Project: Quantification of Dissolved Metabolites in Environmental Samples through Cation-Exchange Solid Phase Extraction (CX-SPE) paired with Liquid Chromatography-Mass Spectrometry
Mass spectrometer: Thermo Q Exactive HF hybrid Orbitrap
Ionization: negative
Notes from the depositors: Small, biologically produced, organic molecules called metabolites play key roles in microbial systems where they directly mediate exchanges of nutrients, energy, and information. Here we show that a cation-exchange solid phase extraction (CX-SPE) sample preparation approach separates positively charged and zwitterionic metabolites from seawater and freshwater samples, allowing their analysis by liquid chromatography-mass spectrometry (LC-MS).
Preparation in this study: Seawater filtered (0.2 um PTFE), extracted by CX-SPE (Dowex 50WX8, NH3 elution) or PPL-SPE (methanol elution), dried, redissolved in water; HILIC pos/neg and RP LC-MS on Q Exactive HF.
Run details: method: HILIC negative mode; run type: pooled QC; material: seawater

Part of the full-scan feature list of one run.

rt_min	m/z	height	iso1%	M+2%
2.89	119.975	1.4e6	2	5
2.89	124.051	3.1e5	-	-
2.97	95.024	3.1e5	-	-
2.98	66.009	3.1e5	-	-
3.00	133.991	3.0e5	-	-
3.11	92.024	8.6e5	-	-
3.11	107.043	6.7e5	-	-
3.11	130.040	6.7e5	-	-
3.11	105.045	6.4e5	-	-
3.11	136.051	6.1e5	-	-
3.11	163.062	5.9e5	-	-
3.11	150.067	4.8e5	-	-
3.11	171.067	4.8e5	11	-
3.11	157.051	4.4e5	7	-
3.11	159.067	4.2e5	-	-
3.11	125.035	3.5e5	-	-
3.11	162.067	3.2e5	-	-
3.12	139.006	3.7e5	-	-
3.12	228.033	3.2e5	-	-
3.14	129.060	3.7e6	5	-
3.15	145.051	7.7e5	-	-
3.15	65.997	3.4e5	-	-
3.15	66.009	3.2e5	-	-
3.17	65.013	1.4e6	4	-
3.19	200.002	5.9e5	-	-
3.23	136.990	8.8e5	-	-
3.48	148.051	3.8e5	-	-
3.48	131.035	3.6e5	-	-
3.48	122.035	3.0e5	-	-
3.50	109.040	1.3e6	-	-
3.50	120.056	8.4e5	-	-
3.50	81.045	5.8e5	-	-
3.50	68.013	5.5e5	-	-
3.50	118.040	4.0e5	-	-
3.50	124.051	3.7e5	-	-
3.52	106.040	1.0e7	-	-
3.52	107.035	1.6e6	-	-
3.52	91.029	1.2e6	6	-
3.52	82.040	1.0e6	-	-
3.52	132.056	8.9e5	10	7
